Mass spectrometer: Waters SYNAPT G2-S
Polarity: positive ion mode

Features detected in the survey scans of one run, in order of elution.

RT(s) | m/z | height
293 | 135.116 | 8.6e3
293 | 392.197 | 6.3e3
293 | 291.107 | 5.3e3
294 | 326.123 | 2.3e4
294 | 252.156 | 2.0e4
294 | 278.132 | 5.9e3
294 | 743.393 | 4.0e3
294 | 179.063 | 3.8e3
295 | 696.428 | 7.4e4
295 | 359.178 | 6.2e4
295 | 370.169 | 2.7e4
295 | 257.067 | 1.5e4
295 | 195.067 | 1.3e4
295 | 213.078 | 6.8e3
295 | 385.178 | 6.6e3
295 | 614.303 | 6.4e3
295 | 255.088 | 6.3e3
295 | 323.008 | 6.3e3
296 | 280.083 | 7.8e3
296 | 207.066 | 6.8e3
296 | 166.958 | 6.2e3
296 | 435.251 | 5.7e3
296 | 474.230 | 4.6e3
296 | 630.312 | 3.5e3
297 | 214.916 | 4.8e4
297 | 715.361 | 2.1e4
297 | 731.336 | 6.6e3
297 | 645.318 | 5.7e3
297 | 182.955 | 4.6e3
297 | 300.891 | 4.5e3
297 | 248.897 | 4.2e3
297 | 194.935 | 3.7e3
298 | 597.301 | 7.6e4
298 | 613.275 | 3.5e4
298 | 265.035 | 2.1e4
298 | 592.346 | 1.5e4
298 | 187.142 | 1.2e4
298 | 575.733 | 1.1e4
298 | 556.759 | 8.3e3
298 | 279.862 | 4.8e3
298 | 201.886 | 4.3e3
299 | 209.115 | 2.8e4
299 | 593.796 | 1.2e4
299 | 372.233 | 1.0e4
299 | 149.095 | 5.6e3
299 | 302.888 | 5.4e3
299 | 307.083 | 5.0e3
299 | 206.916 | 4.9e3
299 | 369.058 | 3.5e3
300 | 805.429 | 1.4e4
300 | 122.019 | 1.3e4
300 | 300.054 | 1.1e4
300 | 414.210 | 7.8e3
300 | 361.215 | 6.0e3
300 | 821.402 | 5.9e3
300 | 553.312 | 4.4e3
300 | 787.418 | 4.0e3
300 | 318.873 | 3.8e3
301 | 455.196 | 8.1e3
301 | 293.135 | 5.3e3
301 | 306.097 | 4.4e3
301 | 309.100 | 3.7e3
301 | 482.259 | 3.5e3
302 | 740.453 | 6.8e4
302 | 392.183 | 5.0e4
302 | 585.280 | 6.9e3
302 | 241.072 | 3.7e3
302 | 237.040 | 3.5e3
303 | 759.387 | 1.5e4
303 | 296.114 | 7.9e3
303 | 207.098 | 4.9e3
303 | 395.284 | 3.5e3
304 | 239.056 | 7.5e4
304 | 221.046 | 4.3e4
304 | 257.067 | 2.5e4
304 | 324.108 | 2.0e4
304 | 323.008 | 1.4e4
304 | 243.099 | 7.0e3
304 | 308.143 | 6.6e3
304 | 341.018 | 6.5e3
304 | 263.018 | 6.1e3
304 | 391.189 | 5.5e3
304 | 109.100 | 4.5e3
304 | 183.031 | 3.5e3
306 | 641.327 | 6.2e4
306 | 657.301 | 2.9e4
306 | 256.083 | 1.6e4
306 | 636.372 | 1.5e4
306 | 849.454 | 1.0e4
306 | 237.144 | 8.5e3
306 | 436.222 | 8.1e3
306 | 479.276 | 7.9e3
306 | 274.093 | 5.3e3
306 | 243.088 | 5.3e3
306 | 321.126 | 4.2e3
307 | 216.136 | 7.3e4
307 | 414.197 | 6.6e4
307 | 784.479 | 6.1e4
307 | 201.113 | 4.3e4
307 | 211.062 | 3.5e4
307 | 218.115 | 1.6e4
307 | 397.178 | 1.1e4
307 | 204.136 | 1.0e4
307 | 381.146 | 6.9e3
307 | 173.081 | 5.9e3
307 | 586.280 | 3.9e3
307 | 194.965 | 3.9e3
308 | 374.249 | 6.8e4
308 | 229.072 | 1.4e4
308 | 240.088 | 1.4e4
308 | 423.163 | 6.0e3
308 | 415.192 | 4.6e3
308 | 317.045 | 3.7e3
308 | 196.026 | 3.5e3
309 | 556.297 | 4.1e4
309 | 893.480 | 1.1e4
309 | 767.893 | 1.0e4
309 | 458.236 | 9.3e3
309 | 545.279 | 5.2e3
309 | 909.455 | 5.0e3
309 | 446.222 | 4.7e3
309 | 466.223 | 4.6e3
310 | 361.001 | 2.3e4
310 | 323.008 | 1.4e4
310 | 195.067 | 1.1e4
310 | 379.007 | 7.3e3
310 | 243.078 | 7.3e3
310 | 401.144 | 6.4e3
310 | 197.074 | 5.6e3
310 | 148.016 | 5.0e3
310 | 319.042 | 3.8e3
310 | 875.469 | 3.5e3
311 | 685.352 | 7.5e4
311 | 425.217 | 7.2e4
311 | 277.044 | 5.9e4
311 | 339.013 | 5.6e4
311 | 828.505 | 4.5e4
311 | 147.008 | 4.0e4
311 | 701.326 | 3.4e4
311 | 174.023 | 3.1e4
311 | 165.019 | 2.1e4
311 | 221.046 | 2.0e4
311 | 680.398 | 1.7e4
311 | 549.280 | 8.0e3
311 | 405.241 | 7.3e3
311 | 549.481 | 7.1e3
311 | 549.082 | 6.3e3
311 | 280.082 | 5.2e3
311 | 169.015 | 4.2e3
311 | 179.036 | 4.0e3
311 | 157.016 | 3.5e3
312 | 238.072 | 3.4e4
312 | 331.205 | 2.0e4
312 | 847.438 | 1.2e4
312 | 480.248 | 1.0e4
312 | 372.233 | 9.3e3
312 | 283.082 | 8.0e3
312 | 567.290 | 7.2e3
312 | 237.077 | 6.3e3
312 | 488.235 | 5.5e3
312 | 265.138 | 5.3e3
312 | 185.046 | 5.1e3
312 | 199.062 | 4.9e3
312 | 468.237 | 4.8e3
313 | 345.184 | 2.9e4
313 | 937.506 | 1.0e4
313 | 523.302 | 9.0e3
313 | 361.152 | 7.6e3
313 | 102.970 | 6.1e3
314 | 447.230 | 7.2e4
314 | 872.530 | 3.9e4
314 | 310.197 | 1.3e4
314 | 589.304 | 1.1e4
314 | 586.295 | 6.6e3
314 | 277.099 | 4.1e3
315 | 487.213 | 6.5e4
315 | 729.378 | 6.5e4
315 | 745.353 | 3.2e4
315 | 981.531 | 9.3e3
315 | 502.259 | 8.7e3
315 | 457.226 | 8.3e3
315 | 186.921 | 8.2e3
315 | 510.248 | 7.2e3
315 | 690.344 | 6.0e3
315 | 562.298 | 5.8e3
315 | 479.225 | 4.1e3
316 | 611.316 | 1.5e4
316 | 417.150 | 1.2e4
316 | 619.302 | 8.5e3
316 | 453.204 | 6.2e3
316 | 690.543 | 5.2e3
316 | 562.125 | 4.8e3
317 | 937.485 | 7.1e4
317 | 469.243 | 6.4e4
317 | 461.259 | 1.8e4
317 | 225.077 | 1.7e4
317 | 477.241 | 1.4e4
317 | 195.067 | 1.3e4
317 | 524.271 | 1.1e4
317 | 543.247 | 9.5e3
